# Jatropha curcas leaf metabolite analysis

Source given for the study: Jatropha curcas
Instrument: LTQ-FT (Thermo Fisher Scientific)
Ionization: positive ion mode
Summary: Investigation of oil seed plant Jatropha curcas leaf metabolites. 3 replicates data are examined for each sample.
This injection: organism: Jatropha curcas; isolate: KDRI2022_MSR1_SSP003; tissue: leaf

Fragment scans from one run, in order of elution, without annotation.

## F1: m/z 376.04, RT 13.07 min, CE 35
{307.96, 999}

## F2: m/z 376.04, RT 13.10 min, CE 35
{308.00, 999}

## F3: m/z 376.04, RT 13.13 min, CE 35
{307.95, 999}

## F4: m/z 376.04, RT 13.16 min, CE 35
{307.97, 999}

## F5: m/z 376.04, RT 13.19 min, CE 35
{307.98, 999}

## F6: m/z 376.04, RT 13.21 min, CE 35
{307.95, 999}

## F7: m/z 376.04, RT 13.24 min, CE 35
{307.97, 999}

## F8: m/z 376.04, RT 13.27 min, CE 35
{307.96, 999}

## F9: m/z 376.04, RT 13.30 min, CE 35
{307.98, 999}

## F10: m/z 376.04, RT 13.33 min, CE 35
{307.99, 999}

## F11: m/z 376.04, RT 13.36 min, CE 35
{307.93, 999}

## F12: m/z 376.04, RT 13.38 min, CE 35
{307.97, 999}

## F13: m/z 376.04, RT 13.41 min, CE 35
{308.00, 999}

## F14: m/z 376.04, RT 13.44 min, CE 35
{307.96, 999}

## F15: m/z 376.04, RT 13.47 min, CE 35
{307.98, 999}

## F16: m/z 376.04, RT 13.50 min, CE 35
{307.97, 999}

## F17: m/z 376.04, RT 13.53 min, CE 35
{307.99, 999}

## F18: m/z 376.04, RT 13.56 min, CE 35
{307.99, 999}

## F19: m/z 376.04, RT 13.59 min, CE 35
{307.97, 999}

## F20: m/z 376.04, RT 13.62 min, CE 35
{307.95, 999}

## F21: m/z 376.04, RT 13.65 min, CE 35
{307.96, 999}

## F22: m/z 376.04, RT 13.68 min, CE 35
{307.94, 999}

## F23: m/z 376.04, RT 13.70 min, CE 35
{307.98, 999}

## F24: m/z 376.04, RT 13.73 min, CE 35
{307.99, 999}

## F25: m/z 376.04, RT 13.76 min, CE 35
{307.98, 999}

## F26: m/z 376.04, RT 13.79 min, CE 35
{307.96, 999}

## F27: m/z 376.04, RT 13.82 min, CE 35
{307.99, 999}

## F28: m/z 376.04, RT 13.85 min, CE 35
{307.98, 999}

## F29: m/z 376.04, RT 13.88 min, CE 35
{307.97, 999}

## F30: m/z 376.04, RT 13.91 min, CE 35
{307.96, 999}
